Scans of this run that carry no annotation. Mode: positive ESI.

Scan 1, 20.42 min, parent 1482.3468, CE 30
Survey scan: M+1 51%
data:
- mz: 376.481
  intensity: 100
- mz: 790.018
  intensity: 98

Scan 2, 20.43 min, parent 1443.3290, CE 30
data:
- mz: 165.854
  intensity: 76
- mz: 194.081
  intensity: 100
- mz: 216.796
  intensity: 87
- mz: 580.784
  intensity: 79
- mz: 1012.242
  intensity: 86
- mz: 1040.551
  intensity: 91

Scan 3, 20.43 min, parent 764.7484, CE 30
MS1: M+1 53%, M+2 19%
data:
- mz: 88.112
  intensity: 100
- mz: 89.115
  intensity: 4
- mz: 102.127
  intensity: 15

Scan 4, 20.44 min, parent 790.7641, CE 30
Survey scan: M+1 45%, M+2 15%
data:
- mz: 88.112
  intensity: 100
- mz: 184.073
  intensity: 3

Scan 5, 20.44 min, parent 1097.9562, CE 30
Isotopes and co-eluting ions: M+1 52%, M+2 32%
data:
- mz: 121.101
  intensity: 30
- mz: 307.297
  intensity: 55
- mz: 308.303
  intensity: 33
- mz: 310.311
  intensity: 100
- mz: 311.314
  intensity: 66
- mz: 401.039
  intensity: 28
- mz: 590.556
  intensity: 53
- mz: 658.556
  intensity: 32
- mz: 758.101
  intensity: 26

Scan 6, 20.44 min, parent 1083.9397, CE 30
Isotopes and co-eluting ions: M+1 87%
data:
- mz: 255.065
  intensity: 17
- mz: 307.300
  intensity: 59
- mz: 310.311
  intensity: 100
- mz: 339.847
  intensity: 15
- mz: 589.558
  intensity: 44
- mz: 658.552
  intensity: 29
- mz: 1007.731
  intensity: 17

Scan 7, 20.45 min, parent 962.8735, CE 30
data:
- mz: 102.128
  intensity: 100
- mz: 188.025
  intensity: 49
- mz: 202.937
  intensity: 43
- mz: 398.741
  intensity: 43
- mz: 603.327
  intensity: 48
- mz: 605.748
  intensity: 51
- mz: 651.808
  intensity: 44

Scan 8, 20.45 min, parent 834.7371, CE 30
data:
- mz: 95.086
  intensity: 65
- mz: 108.010
  intensity: 55
- mz: 109.101
  intensity: 100
- mz: 537.479
  intensity: 61
- mz: 538.489
  intensity: 61
- mz: 548.473
  intensity: 93
- mz: 590.516
  intensity: 59

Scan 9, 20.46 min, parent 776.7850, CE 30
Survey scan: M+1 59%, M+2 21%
data:
- mz: 102.127
  intensity: 100

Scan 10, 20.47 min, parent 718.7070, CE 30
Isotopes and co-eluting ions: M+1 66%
data:
- mz: 88.112
  intensity: 100
- mz: 122.026
  intensity: 87
- mz: 144.004
  intensity: 93
- mz: 156.917
  intensity: 87
- mz: 174.886
  intensity: 86

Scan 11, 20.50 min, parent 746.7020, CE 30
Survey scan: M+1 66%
data:
- mz: 81.070
  intensity: 47
- mz: 83.086
  intensity: 80
- mz: 88.112
  intensity: 45
- mz: 89.060
  intensity: 96
- mz: 95.085
  intensity: 55
- mz: 97.102
  intensity: 95
- mz: 109.101
  intensity: 49
- mz: 111.117
  intensity: 66
- mz: 133.086
  intensity: 100
- mz: 307.263
  intensity: 43

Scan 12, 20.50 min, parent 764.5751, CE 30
data:
- mz: 88.112
  intensity: 61
- mz: 98.742
  intensity: 2
- mz: 102.127
  intensity: 100
- mz: 108.175
  intensity: 2
- mz: 116.639
  intensity: 2
- mz: 140.722
  intensity: 2
- mz: 194.591
  intensity: 2

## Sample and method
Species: Caenorhabditis elegans
Instrument: Thermo Orbitrap ID-X Tribrid
Study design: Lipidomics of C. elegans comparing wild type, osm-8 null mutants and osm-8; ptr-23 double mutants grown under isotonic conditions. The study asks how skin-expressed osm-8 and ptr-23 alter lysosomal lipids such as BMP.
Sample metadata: method: positive mode lipidomics, C18; genotype: wild type; time: day 1 adult; material: whole worms (day 1 adults); medium: NGM plates with OP50, 51 mM NaCl
Study: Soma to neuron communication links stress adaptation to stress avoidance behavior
